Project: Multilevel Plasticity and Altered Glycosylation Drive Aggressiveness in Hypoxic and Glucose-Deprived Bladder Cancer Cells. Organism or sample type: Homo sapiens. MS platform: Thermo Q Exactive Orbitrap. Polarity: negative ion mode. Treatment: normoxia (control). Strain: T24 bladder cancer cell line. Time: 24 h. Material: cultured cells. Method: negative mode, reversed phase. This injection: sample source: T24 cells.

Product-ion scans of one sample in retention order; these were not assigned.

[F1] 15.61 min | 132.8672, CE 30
   ProductMz         Int.
=========================
     102.957            6
     132.867          999

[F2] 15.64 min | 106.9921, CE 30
   ProductMz         Int.
=========================
      60.986           17
      63.002          999
      76.981           85
      94.992          483
     103.919           23
     106.992           34

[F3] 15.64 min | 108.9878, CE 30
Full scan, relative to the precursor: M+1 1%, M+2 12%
   ProductMz         Int.
=========================
      64.945           28
      64.998          999
      96.988          253
     104.143           24
     108.988          102

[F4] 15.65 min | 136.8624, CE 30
   ProductMz         Int.
=========================
      87.096            8
      87.924           21
      92.919          475
      92.993          148
      93.033           42
      93.045           53
     136.862          999

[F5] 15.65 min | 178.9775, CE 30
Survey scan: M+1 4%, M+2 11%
   ProductMz         Int.
=========================
      90.997          731
     134.987          999
     178.978           93

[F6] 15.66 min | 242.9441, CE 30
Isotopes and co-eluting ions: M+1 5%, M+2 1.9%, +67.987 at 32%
   ProductMz         Int.
=========================
     102.948           41
     102.970           13
     118.965          129
     146.938           13
     146.961          999
     147.965           12
     165.017           15
     174.956          652
     180.919           13
     186.886           12

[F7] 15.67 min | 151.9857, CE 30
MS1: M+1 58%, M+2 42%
   ProductMz         Int.
=========================
      63.002          103
      64.998          385
      78.977           10
      94.992           12
      96.988           19
     106.992          163
     107.996           53
     108.988          999

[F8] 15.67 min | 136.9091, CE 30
   ProductMz         Int.
=========================
      75.976           18
      87.924           80
      92.919          999
      92.993          213
      93.033           83
      93.045           26
     108.021           36

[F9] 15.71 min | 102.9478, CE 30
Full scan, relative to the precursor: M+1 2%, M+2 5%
   ProductMz         Int.
=========================
      52.662           73
      59.398           70
      65.548           93
      67.661           84
      87.924          999

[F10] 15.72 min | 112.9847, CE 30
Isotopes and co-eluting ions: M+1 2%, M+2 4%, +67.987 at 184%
   ProductMz         Int.
=========================
      60.016           39
      63.985           38
      68.995          999
      84.990           96
      95.977           45

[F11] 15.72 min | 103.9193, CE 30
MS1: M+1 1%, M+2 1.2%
   ProductMz         Int.
=========================
      58.008           16
      66.993           20
      87.924           47
      90.871           18
     103.919          999

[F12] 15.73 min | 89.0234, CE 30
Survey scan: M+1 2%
   ProductMz         Int.
=========================
      53.194           30
      55.713           26
      67.682           28
      89.023          999

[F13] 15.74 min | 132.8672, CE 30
   ProductMz         Int.
=========================
     132.867          999

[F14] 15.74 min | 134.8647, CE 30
   ProductMz         Int.
=========================
      65.077            9
      90.089           10
      90.997          418
      94.992           11
     134.865          999

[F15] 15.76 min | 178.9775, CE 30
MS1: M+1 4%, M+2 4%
   ProductMz         Int.
=========================
      90.997          716
     112.099           10
     134.987          999
     165.015           17
     178.978          137

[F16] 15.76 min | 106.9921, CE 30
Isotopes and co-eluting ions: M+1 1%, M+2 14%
   ProductMz         Int.
=========================
      58.971           40
      60.986           31
      63.002          999
      70.029           17
      76.981           35
      82.922           15
      94.992          414
     106.992           36

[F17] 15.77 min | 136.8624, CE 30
   ProductMz         Int.
=========================
      87.924           39
      92.919          693
      92.993           88
      93.033          105
     108.021           37
     136.862          999

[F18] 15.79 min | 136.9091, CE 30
   ProductMz         Int.
=========================
      61.992           21
      87.924           27
      92.919          999
      92.993           48
      93.033          159
      93.045           30
     108.937           23

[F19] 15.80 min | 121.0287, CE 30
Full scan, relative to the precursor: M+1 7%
   ProductMz         Int.
=========================
      93.033           73
     101.919           38
     105.984           38
     121.029          999

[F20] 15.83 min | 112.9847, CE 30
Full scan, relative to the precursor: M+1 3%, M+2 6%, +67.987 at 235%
   ProductMz         Int.
=========================
      52.560           13
      52.563           14
      61.111           14
      61.987           21
      68.995          999
      69.353           15

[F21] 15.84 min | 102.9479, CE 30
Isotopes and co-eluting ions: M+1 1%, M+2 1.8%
   ProductMz         Int.
=========================
      52.622           99
      87.924          999
      92.628          173

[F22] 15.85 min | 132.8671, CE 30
   ProductMz         Int.
=========================
      56.934           10
      63.885           12
      68.942           11
      89.876           11
     103.919           24
     132.867          999

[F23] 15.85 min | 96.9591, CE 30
   ProductMz         Int.
=========================
      78.958           85
      79.956           50
      96.959          999

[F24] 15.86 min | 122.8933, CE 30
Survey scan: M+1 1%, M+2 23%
   ProductMz         Int.
=========================
      57.972           29
      76.981           38
      78.997          999
      87.924          186
      94.992          506
      95.013           57
     105.935           60
     122.893          382

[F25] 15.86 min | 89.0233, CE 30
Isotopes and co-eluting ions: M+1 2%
   ProductMz         Int.
=========================
      51.750           29
      52.791           30
      53.130           25
      60.626           33
      72.909           30
      86.728           32
      89.023          999

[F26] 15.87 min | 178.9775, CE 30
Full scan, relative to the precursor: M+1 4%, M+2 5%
   ProductMz         Int.
=========================
      90.997          666
     134.987          999
     165.018           18
     178.978          109

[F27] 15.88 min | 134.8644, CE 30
   ProductMz         Int.
=========================
      87.924           24
      88.942           15
      90.924           25
      90.997          891
      94.992           36
     103.919           93
     104.927           32
     134.865          999

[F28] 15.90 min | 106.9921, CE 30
   ProductMz         Int.
=========================
      60.986           22
      63.002          999
      64.045           23
      76.981           44
      94.992          521
     103.964           30

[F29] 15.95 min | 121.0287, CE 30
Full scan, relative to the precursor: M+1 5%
   ProductMz         Int.
=========================
      77.976           48
      93.034          201
      98.028           52
     121.029          999

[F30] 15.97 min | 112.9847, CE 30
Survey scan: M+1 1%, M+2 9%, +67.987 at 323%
   ProductMz         Int.
=========================
      64.047           23
      68.995          999
      70.942           26

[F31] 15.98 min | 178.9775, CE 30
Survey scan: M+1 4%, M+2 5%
   ProductMz         Int.
=========================
      90.997          715
     103.919           13
     104.927           12
     134.987          999
     165.027           19
     178.978           94

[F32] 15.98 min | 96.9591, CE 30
   ProductMz         Int.
=========================
      78.958           39
      79.956           54
      96.959          999

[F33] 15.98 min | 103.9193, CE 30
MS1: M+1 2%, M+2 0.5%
   ProductMz         Int.
=========================
      72.020            8
      87.924           54
     103.919          999

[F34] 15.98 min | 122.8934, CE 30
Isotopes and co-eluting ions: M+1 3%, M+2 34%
   ProductMz         Int.
=========================
      71.009           46
      78.997          999
      87.924          268
      94.992          437
      95.013           79
     105.935          200
     122.893          705

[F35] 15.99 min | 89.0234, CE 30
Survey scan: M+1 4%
   ProductMz         Int.
=========================
      53.657           30
      54.335           30
      59.013           33
      59.513           32
      60.454           33
      71.013           68
      71.179           33
      89.023          999

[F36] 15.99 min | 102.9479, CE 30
   ProductMz         Int.
=========================
      53.187          107
      87.924          999

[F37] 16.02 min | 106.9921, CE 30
   ProductMz         Int.
=========================
      63.002          999
      64.953           22
      74.965           25
      76.981           68
      94.992          458
     103.919          112
     106.992           37

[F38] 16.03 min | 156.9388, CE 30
   ProductMz         Int.
=========================
     113.032           12
     122.894           13
     125.872           18
     156.939          999

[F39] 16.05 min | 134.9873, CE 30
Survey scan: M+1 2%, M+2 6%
   ProductMz         Int.
=========================
      59.059           23
      87.924          138
      90.947           39
      90.968           29
      90.997          999
      94.992           30
     103.919          238
     104.927          131
     109.902           25
     134.988           42

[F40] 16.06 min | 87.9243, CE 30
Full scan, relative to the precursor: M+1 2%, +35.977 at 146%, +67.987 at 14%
   ProductMz         Int.
=========================
      54.084           46
      63.499           48
      65.546           47
      87.924          999

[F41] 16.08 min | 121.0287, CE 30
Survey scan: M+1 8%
   ProductMz         Int.
=========================
      68.060           37
      83.026           39
      93.033          168
     121.029          999

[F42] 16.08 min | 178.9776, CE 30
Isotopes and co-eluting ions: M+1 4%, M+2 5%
   ProductMz         Int.
=========================
      90.997          693
     104.927           37
     134.987          999
     135.991           11
     165.027           17
     178.978          106

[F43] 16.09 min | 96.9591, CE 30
   ProductMz         Int.
=========================
      78.958           42
      79.956           53
      96.959          999

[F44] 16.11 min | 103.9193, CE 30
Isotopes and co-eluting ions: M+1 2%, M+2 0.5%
   ProductMz         Int.
=========================
      67.320           10
      79.890           10
      87.924           60
     103.919          999

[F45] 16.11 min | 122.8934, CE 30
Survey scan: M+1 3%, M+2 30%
   ProductMz         Int.
=========================
      78.997          999
      87.924          412
      94.992          371
      95.013          246
     122.893          923

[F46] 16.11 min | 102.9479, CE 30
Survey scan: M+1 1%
   ProductMz         Int.
=========================
      59.012          185
      85.929          172
      87.924          999
     101.071          179

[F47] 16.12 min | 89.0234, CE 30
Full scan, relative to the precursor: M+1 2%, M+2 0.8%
   ProductMz         Int.
=========================
      51.696           33
      57.680           36
      71.037           39
      89.023          999

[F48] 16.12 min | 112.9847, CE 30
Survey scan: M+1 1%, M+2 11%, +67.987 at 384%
   ProductMz         Int.
=========================
      56.995           27
      63.918           30
      68.995          999
      69.033           45
      74.952           29
      85.028           28

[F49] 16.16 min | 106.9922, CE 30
   ProductMz         Int.
=========================
      50.999           26
      63.002          999
      85.011           35
      94.992          451
      98.002           38
     103.919           78
     106.992           53

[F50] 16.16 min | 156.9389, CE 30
   ProductMz         Int.
=========================
      61.968           13
      80.941           13
     125.872           26
     156.939          999

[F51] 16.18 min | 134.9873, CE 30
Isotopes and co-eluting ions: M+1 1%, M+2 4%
   ProductMz         Int.
=========================
      87.924           92
      90.997          999
     103.919          256
     104.927           85
     134.987           56

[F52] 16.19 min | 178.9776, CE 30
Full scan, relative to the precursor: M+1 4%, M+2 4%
   ProductMz         Int.
=========================
      90.997          753
     103.919           14
     104.927           40
     134.987          999
     165.013           14
     178.978           86

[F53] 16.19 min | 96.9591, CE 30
   ProductMz         Int.
=========================
      78.958           61
      79.956           57
      96.959          999

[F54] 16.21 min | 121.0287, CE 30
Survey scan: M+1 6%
   ProductMz         Int.
=========================
      59.041           35
      76.882           41
      78.970           42
      93.034           83
     121.029          999

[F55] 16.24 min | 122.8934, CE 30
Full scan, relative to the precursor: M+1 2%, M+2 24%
   ProductMz         Int.
=========================
      78.997          649
      83.954           49
      87.924          313
      94.992          222
      95.013          110
     105.935          101
     122.893          999

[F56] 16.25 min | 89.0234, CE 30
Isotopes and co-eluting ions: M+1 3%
   ProductMz         Int.
=========================
      50.489           32
      67.166           35
      67.675           32
      89.023          999

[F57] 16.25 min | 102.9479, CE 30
   ProductMz         Int.
=========================
      57.033          139
      76.082          130
      77.012          139
      85.929          149
      87.924          999
      94.054          140

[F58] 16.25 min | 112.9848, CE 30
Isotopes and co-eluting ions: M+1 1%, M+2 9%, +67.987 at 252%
   ProductMz         Int.
=========================
      63.890           17
      68.995          999
      69.033           35
      84.990           20
     103.903           19

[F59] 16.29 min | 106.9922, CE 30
   ProductMz         Int.
=========================
      60.130           46
      63.002          999
      72.181           44
      82.417           47
      85.505           48
      92.628           64
      94.663           46
      94.992          480
     103.919           59

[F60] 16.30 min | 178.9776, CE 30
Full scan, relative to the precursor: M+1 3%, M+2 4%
   ProductMz         Int.
=========================
      90.997          675
     103.920           13
     104.927           16
     134.987          999
     165.032           15
     165.044           10
     178.978           92

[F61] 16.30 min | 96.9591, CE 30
   ProductMz         Int.
=========================
      78.958           66
      79.956           54
      96.959          999

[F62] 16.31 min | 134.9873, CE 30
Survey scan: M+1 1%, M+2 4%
   ProductMz         Int.
=========================
      58.971           38
      87.924          214
      90.948           47
      90.997          999
      94.992           51
     103.919          336
     104.927          211
     107.076           41
     123.947           41

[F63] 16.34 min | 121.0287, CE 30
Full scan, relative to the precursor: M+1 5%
   ProductMz         Int.
=========================
      51.333           28
      53.398           32
      54.024           34
      56.759           32
      61.590           30
      62.390           33
      75.506           38
      75.756           35
      86.507           41
      92.628           36
      93.033           41
     113.552           35
     121.029          999

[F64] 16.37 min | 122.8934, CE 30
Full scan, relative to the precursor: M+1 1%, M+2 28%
   ProductMz         Int.
=========================
      63.885           76
      78.997          999
      87.924          477
      94.992          428
      95.013          197
     105.935          129
     122.893          903

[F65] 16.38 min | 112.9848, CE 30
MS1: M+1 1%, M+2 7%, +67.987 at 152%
   ProductMz         Int.
=========================
      62.585           12
      68.995          999
      69.033           17

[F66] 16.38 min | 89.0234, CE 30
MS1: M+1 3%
   ProductMz         Int.
=========================
      89.023          999

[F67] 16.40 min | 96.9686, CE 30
   ProductMz         Int.
=========================
      78.958          999
      79.956          801

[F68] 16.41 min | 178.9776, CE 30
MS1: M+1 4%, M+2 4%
   ProductMz         Int.
=========================
      87.924           15
      90.997          681
     103.919           11
     104.927           21
     134.987          999
     165.047           11
     178.978          112

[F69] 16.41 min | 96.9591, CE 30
   ProductMz         Int.
=========================
      78.958           75
      79.956           63
      96.959          999

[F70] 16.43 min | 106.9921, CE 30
   ProductMz         Int.
=========================
      63.002          999
      87.939           63
      94.992          637
      97.854           66

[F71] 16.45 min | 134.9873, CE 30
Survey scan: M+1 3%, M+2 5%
   ProductMz         Int.
=========================
      51.065           38
      51.928           41
      58.970           47
      87.924          120
      90.997          999
      93.033           69
     103.919          239
     104.927          120
     118.080           49
     134.986           58

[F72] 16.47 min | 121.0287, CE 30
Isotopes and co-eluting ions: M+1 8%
   ProductMz         Int.
=========================
      70.886           39
      91.019           38
      93.033           73
     121.029          999

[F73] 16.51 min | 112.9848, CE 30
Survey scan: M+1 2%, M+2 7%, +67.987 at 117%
   ProductMz         Int.
=========================
      68.995          999
      73.261           10
     112.985           14

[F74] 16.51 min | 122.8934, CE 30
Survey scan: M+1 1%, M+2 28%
   ProductMz         Int.
=========================
      50.976           73
      52.923           62
      52.962           66
      78.997          806
      81.943          103
      87.924          484
      94.992          336
      95.013          153
     101.914           85
     105.935          119
     122.893          999
